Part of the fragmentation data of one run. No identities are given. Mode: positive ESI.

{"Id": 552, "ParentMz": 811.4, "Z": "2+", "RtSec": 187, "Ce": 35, "mzs": [666.2,667.0,680.3,681.0,722.8,723.4,728.0,736.9,788.5,793.6,794.5,1065.6,1066.5,1164.5,1165.5,1222.5], "intensities": [102,43,482,105,94,46,51,1000,170,100,50,46,79,77,198,90]}

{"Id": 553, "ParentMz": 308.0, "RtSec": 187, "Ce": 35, "mzs": [175.1,202.0,208.1,209.2,244.1,245.1,265.9,280.0], "intensities": [102,309,72,73,869,123,509,1000]}

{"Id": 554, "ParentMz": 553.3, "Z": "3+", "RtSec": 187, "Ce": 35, "mzs": [425.7,451.3,457.0,481.4,527.8,533.6,538.5,541.7,575.4,621.9,631.8,632.5,676.5,681.5,690.5,701.5,733.0,747.0], "intensities": [147,163,156,184,154,185,197,418,463,317,362,347,344,192,1000,287,277,203]}

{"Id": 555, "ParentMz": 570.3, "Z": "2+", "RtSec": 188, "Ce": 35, "mzs": [483.0,491.7,506.0,539.5,541.5,561.5], "intensities": [55,42,73,80,1000,143]}

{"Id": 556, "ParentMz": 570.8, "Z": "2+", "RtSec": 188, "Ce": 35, "mzs": [483.1,492.1,505.8,541.5,542.4,561.3,562.0], "intensities": [48,54,50,1000,101,65,57]}

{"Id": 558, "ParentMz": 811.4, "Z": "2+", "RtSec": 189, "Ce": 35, "mzs": [666.2,679.8,680.5,681.4,723.0,728.1,736.8,737.5,788.5,793.2,794.0,1066.5,1164.5,1165.6,1166.6,1222.4,1223.4], "intensities": [126,173,451,55,194,61,1000,305,141,58,100,64,71,180,74,51,41]}

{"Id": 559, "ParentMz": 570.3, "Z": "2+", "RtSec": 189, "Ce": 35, "mzs": [483.0,492.0,505.9,539.6,541.5,561.5], "intensities": [67,57,78,70,1000,135]}

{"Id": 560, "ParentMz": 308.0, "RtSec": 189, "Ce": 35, "mzs": [175.2,202.1,208.1,209.1,238.0,244.0,245.1,265.9,280.0], "intensities": [75,324,61,152,50,902,135,497,1000]}

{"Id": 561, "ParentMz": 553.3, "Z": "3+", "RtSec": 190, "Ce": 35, "mzs": [425.9,457.2,460.5,533.7,542.0,547.5,575.2,621.9,623.2,632.1,676.5,677.5,681.8,690.2,691.0,701.2,702.1,733.0], "intensities": [503,382,248,321,400,353,389,446,336,1000,647,357,294,879,933,451,252,472]}

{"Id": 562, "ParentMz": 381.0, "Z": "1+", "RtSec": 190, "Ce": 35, "mzs": [312.0,313.0], "intensities": [365,1000]}

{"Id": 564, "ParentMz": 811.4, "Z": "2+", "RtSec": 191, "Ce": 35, "mzs": [666.1,680.1,681.0,722.6,727.7,736.4,737.0,787.8,788.5,793.1,794.0,1065.5,1066.5,1164.5,1165.5,1166.5,1221.5,1222.6], "intensities": [221,813,95,196,64,791,1000,142,198,107,78,103,75,209,169,56,85,77]}

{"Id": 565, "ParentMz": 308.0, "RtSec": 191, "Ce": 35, "mzs": [175.1,202.0,208.1,209.2,223.1,244.1,245.2,266.0,280.0], "intensities": [72,251,70,104,40,753,102,454,1000]}

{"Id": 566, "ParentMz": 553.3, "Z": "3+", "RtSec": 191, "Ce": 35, "mzs": [425.6,457.1,481.6,490.0,529.6,533.6,538.2,541.7,575.5,583.4,622.5,631.7,632.5,676.5,681.6,690.5,701.5,746.9], "intensities": [185,293,144,124,173,206,152,200,323,127,207,294,227,278,160,1000,215,147]}

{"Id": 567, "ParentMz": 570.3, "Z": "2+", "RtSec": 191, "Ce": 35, "mzs": [483.0,491.9,505.8,539.6,541.5,561.5], "intensities": [61,56,63,73,1000,106]}

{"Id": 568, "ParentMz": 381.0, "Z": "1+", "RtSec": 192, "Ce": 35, "mzs": [312.0,313.0], "intensities": [327,1000]}

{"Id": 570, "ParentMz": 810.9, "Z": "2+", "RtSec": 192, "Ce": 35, "mzs": [665.9,680.0,722.7,727.6,736.5,737.4,787.8,788.4,793.1,994.4,1065.4,1164.5,1165.5,1221.6], "intensities": [128,640,150,61,1000,102,126,96,77,59,59,184,90,72]}

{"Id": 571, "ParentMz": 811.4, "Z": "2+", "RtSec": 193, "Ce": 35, "mzs": [665.8,666.5,680.1,680.9,722.7,723.4,727.7,736.7,737.4,788.4,793.2,794.0,1065.5,1066.5,1164.5,1165.5,1166.5,1222.5], "intensities": [52,132,522,166,138,42,42,1000,275,242,49,82,52,50,115,141,56,73]}

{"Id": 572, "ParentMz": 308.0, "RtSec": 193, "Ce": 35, "mzs": [175.1,202.1,208.1,209.2,244.1,245.1,265.9,280.0], "intensities": [84,303,86,87,927,146,443,1000]}

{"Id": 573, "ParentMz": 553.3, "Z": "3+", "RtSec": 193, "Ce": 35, "mzs": [425.6,460.8,481.0,490.0,518.5,532.3,533.6,542.0,575.5,621.9,631.9,676.6,681.7,690.3,691.1,702.0,733.0,746.8], "intensities": [178,248,261,259,189,219,368,353,670,220,634,576,270,1000,541,240,266,197]}

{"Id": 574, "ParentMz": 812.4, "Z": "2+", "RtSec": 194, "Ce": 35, "mzs": [666.6,667.4,680.2,681.2,723.1,724.0,737.1,738.0,789.4,794.6,1067.5,1068.5,1165.6,1166.6,1167.6,1222.6,1223.5,1224.5], "intensities": [99,123,140,608,88,118,527,1000,299,148,64,51,107,123,131,47,50,51]}

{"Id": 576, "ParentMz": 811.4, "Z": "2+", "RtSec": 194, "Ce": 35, "mzs": [666.4,680.2,680.9,722.8,723.5,728.1,736.7,737.5,788.5,793.7,802.1,1066.5,1164.5,1165.5,1166.5,1222.3], "intensities": [169,459,223,126,71,66,1000,401,235,125,43,70,104,181,51,109]}

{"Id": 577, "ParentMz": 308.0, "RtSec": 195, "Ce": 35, "mzs": [175.1,202.1,208.1,209.1,244.1,245.1,265.9,280.1], "intensities": [76,276,78,85,826,138,521,1000]}

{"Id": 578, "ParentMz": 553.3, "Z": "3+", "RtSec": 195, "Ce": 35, "mzs": [425.9,451.5,457.1,460.8,481.0,519.7,529.9,538.5,542.1,575.6,632.0,668.7,676.5,677.5,690.3,691.0,701.2,733.1], "intensities": [260,226,386,289,274,251,200,321,261,546,887,215,392,203,964,1000,291,352]}

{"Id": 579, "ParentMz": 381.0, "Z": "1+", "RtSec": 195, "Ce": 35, "mzs": [312.0,313.0], "intensities": [303,1000]}

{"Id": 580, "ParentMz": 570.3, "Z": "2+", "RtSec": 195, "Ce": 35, "mzs": [492.0,505.8,539.5,541.5,561.3,561.9], "intensities": [50,49,68,1000,89,48]}

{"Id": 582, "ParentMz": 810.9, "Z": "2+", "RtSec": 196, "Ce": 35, "mzs": [666.1,679.8,680.5,722.5,728.2,736.5,737.5,787.8,788.5,793.2,1065.4,1164.5,1165.5,1221.6,1222.6], "intensities": [115,271,232,124,75,1000,107,152,102,102,75,170,57,81,41]}

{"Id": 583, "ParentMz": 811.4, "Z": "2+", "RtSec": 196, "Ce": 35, "mzs": [666.1,680.2,680.8,722.7,728.0,736.8,788.2,788.9,793.6,1066.5,1164.5,1165.6,1222.5], "intensities": [127,417,114,84,68,1000,123,72,88,48,77,133,63]}

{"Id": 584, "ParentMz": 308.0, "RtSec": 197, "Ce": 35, "mzs": [175.0,202.0,208.1,209.2,244.1,245.1,266.0,280.1], "intensities": [74,322,83,100,932,114,459,1000]}

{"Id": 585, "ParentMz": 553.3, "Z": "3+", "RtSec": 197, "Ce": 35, "mzs": [332.8,421.1,426.0,480.9,489.4,490.4,527.6,529.6,533.6,541.5,575.2,581.2,623.1,631.9,676.6,690.3,691.1,701.3], "intensities": [280,188,228,281,216,193,349,259,226,243,423,209,270,1000,503,697,376,195]}

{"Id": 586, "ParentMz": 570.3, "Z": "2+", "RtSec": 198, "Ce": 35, "mzs": [506.0,540.0,541.5,561.5], "intensities": [64,42,1000,129]}

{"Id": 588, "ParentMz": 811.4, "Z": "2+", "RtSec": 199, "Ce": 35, "mzs": [666.2,679.8,680.5,722.8,723.6,728.1,736.9,738.0,788.2,789.1,793.5,1066.5,1164.7,1165.7,1222.7], "intensities": [61,76,459,153,59,78,1000,60,129,46,80,58,82,105,62]}

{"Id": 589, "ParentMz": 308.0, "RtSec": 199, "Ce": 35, "mzs": [175.1,202.0,208.1,209.2,244.1,245.1,266.0,280.0], "intensities": [84,286,68,93,790,131,482,1000]}

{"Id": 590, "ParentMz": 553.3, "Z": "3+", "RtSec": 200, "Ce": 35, "mzs": [425.9,456.9,468.2,481.3,489.6,519.7,532.0,533.7,538.4,541.9,575.5,622.1,632.1,676.5,690.5,701.6,733.3,747.0], "intensities": [168,187,174,139,165,157,151,209,204,318,268,230,584,262,1000,207,168,184]}

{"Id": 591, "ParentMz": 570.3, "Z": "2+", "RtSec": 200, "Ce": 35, "mzs": [483.1,491.8,506.0,539.5,541.5,561.5], "intensities": [61,49,81,69,1000,122]}

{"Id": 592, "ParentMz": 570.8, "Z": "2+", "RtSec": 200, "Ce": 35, "mzs": [491.9,505.9,539.5,541.5,542.4,561.6], "intensities": [75,64,47,1000,151,116]}

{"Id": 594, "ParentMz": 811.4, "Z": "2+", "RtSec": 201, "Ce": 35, "mzs": [666.3,679.8,680.4,722.8,723.4,728.1,736.9,737.9,788.3,793.3,794.2,995.5,1065.5,1066.4,1164.5,1165.5,1166.6,1222.5], "intensities": [125,100,316,91,50,73,1000,55,132,66,41,60,48,43,68,201,62,65]}

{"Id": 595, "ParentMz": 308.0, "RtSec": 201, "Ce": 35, "mzs": [175.1,202.1,208.1,209.2,244.1,245.1,265.9,279.9], "intensities": [91,318,91,97,943,128,497,1000]}

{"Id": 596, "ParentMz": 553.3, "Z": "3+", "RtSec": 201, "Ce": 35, "mzs": [425.9,451.3,457.1,468.1,481.2,519.9,533.7,538.4,542.0,575.4,621.8,632.0,676.6,681.8,690.3,691.0,702.0,733.1], "intensities": [356,190,284,210,182,192,306,221,632,474,317,697,474,193,1000,662,219,446]}

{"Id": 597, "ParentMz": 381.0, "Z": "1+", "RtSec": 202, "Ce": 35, "mzs": [312.0,313.0], "intensities": [371,1000]}

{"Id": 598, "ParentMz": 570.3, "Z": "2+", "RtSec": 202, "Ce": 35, "mzs": [482.8,491.8,505.8,539.6,541.5,561.3,561.9], "intensities": [46,49,43,66,1000,75,54]}

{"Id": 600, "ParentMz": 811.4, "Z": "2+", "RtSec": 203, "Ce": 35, "mzs": [666.1,680.1,681.0,722.6,736.6,737.4,788.1,793.1,793.8,1065.5,1066.5,1164.5,1165.5,1221.5,1222.5], "intensities": [118,473,94,133,1000,167,158,62,42,77,40,153,122,65,54]}

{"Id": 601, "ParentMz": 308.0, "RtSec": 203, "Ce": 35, "mzs": [175.0,202.0,208.1,209.2,244.1,245.1,266.0,280.0], "intensities": [91,279,69,90,794,108,441,1000]}

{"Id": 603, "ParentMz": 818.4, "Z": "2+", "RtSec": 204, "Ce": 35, "mzs": [665.9,679.7,680.4,722.6,736.2,736.9,744.2,777.8,778.5,786.6,796.0,801.0,994.5,1065.4,1164.5,1165.6,1221.6,1358.7], "intensities": [99,268,195,125,495,205,115,406,112,1000,88,138,101,145,342,121,143,94]}

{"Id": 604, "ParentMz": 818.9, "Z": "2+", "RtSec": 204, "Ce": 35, "mzs": [665.7,679.9,680.9,722.7,736.5,737.4,744.5,777.7,778.5,786.5,787.5,801.1,994.3,1065.4,1066.5,1164.6,1165.5,1221.6], "intensities": [75,548,105,87,566,91,100,171,277,1000,132,214,93,170,76,339,144,79]}

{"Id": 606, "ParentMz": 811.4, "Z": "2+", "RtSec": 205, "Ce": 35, "mzs": [666.2,667.0,680.3,722.7,723.4,728.3,736.4,737.0,738.0,788.3,789.0,793.6,1065.6,1066.5,1164.5,1165.5,1166.6,1222.4], "intensities": [189,43,792,155,81,57,333,1000,73,201,94,119,53,66,101,199,52,86]}

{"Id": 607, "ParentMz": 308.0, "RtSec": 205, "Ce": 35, "mzs": [175.2,202.1,208.2,209.2,238.0,244.1,245.1,266.0,280.0], "intensities": [90,279,82,104,44,947,124,583,1000]}

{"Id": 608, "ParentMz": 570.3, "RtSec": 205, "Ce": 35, "mzs": [482.9,492.0,506.0,539.5,541.5,561.5], "intensities": [42,46,68,74,1000,138]}

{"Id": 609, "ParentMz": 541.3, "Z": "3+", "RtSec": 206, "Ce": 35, "mzs": [491.3,497.8,509.7,525.6,736.5], "intensities": [129,41,83,47,1000]}

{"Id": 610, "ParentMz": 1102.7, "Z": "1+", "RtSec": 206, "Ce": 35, "mzs": [339.2,456.0,485.3,486.3,487.1,598.2,607.3,608.4,647.2,648.3,665.3,666.3,746.4,892.2,971.7,989.3,1044.4,1084.5], "intensities": [72,67,194,356,55,52,84,80,277,389,916,1000,73,67,58,110,313,629]}

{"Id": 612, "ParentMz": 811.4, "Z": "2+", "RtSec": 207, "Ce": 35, "mzs": [308.2,666.1,680.1,680.9,722.6,727.7,736.4,737.0,788.2,793.6,994.4,1065.4,1066.5,1164.5,1165.5,1166.6,1221.5,1222.5], "intensities": [44,211,838,104,227,63,1000,880,302,121,59,114,70,249,174,46,112,71]}

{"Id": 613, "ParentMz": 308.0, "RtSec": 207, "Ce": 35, "mzs": [175.1,202.0,208.1,209.2,244.1,245.1,266.0,280.0], "intensities": [83,270,72,71,844,119,451,1000]}

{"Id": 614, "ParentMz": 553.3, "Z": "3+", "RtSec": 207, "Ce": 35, "mzs": [426.5,468.2,481.2,489.7,529.6,532.3,541.8,547.5,575.5,622.0,632.0,633.1,676.5,677.4,681.5,690.6,702.6,733.0], "intensities": [240,326,202,200,219,175,553,205,479,332,699,168,390,188,212,1000,166,349]}

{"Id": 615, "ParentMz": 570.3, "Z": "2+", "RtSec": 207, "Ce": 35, "mzs": [482.9,506.0,539.3,541.5,561.5], "intensities": [50,65,47,1000,128]}

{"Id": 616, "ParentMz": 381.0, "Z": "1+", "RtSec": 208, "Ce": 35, "mzs": [312.0,313.0], "intensities": [321,1000]}

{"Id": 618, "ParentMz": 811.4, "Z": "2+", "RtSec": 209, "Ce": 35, "mzs": [666.1,666.9,680.3,722.7,727.7,736.7,737.4,788.3,788.9,793.9,1066.5,1164.5,1165.5,1166.7,1221.6,1222.6], "intensities": [118,43,577,121,40,1000,191,162,63,66,51,114,120,52,54,49]}

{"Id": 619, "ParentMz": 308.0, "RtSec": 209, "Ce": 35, "mzs": [175.1,180.1,202.0,208.2,209.2,244.0,245.0,265.9,280.0], "intensities": [91,42,307,70,87,853,100,511,1000]}

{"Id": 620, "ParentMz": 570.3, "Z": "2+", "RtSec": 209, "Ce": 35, "mzs": [483.0,492.0,506.0,539.5,541.5,561.5], "intensities": [57,48,65,64,1000,116]}

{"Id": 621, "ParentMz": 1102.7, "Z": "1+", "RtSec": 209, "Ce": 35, "mzs": [485.3,486.3,487.4,504.1,608.2,647.7,648.4,665.2,666.4,746.3,835.3,892.3,970.8,971.7,989.3,1043.3,1044.4,1084.6], "intensities": [275,286,79,55,120,405,216,823,1000,75,60,223,78,78,96,58,229,549]}

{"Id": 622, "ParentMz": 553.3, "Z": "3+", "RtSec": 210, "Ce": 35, "mzs": [451.5,457.1,510.5,533.9,538.5,542.2,547.3,575.5,632.1,664.4,667.8,669.2,676.3,677.1,690.2,690.9,724.4,733.3], "intensities": [219,203,312,300,280,515,189,533,724,254,362,225,381,271,1000,532,278,213]}

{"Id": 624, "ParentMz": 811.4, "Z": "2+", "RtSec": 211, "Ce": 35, "mzs": [666.1,680.1,680.9,722.6,727.9,736.3,737.0,788.1,788.9,793.3,794.0,994.5,1065.4,1066.4,1164.5,1165.5,1221.6,1222.5], "intensities": [178,788,147,231,94,769,1000,295,63,105,57,54,97,74,228,153,100,61]}

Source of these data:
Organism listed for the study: Spinacia oleracea
Instrument: LTQ-FT (Thermo Fisher Scientific)
Run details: tissue: leaf; organism: Spinacia oleracea; cultivar: Kanaji
Study: Comparison of leaf metabolites among spinach varieties
Accession: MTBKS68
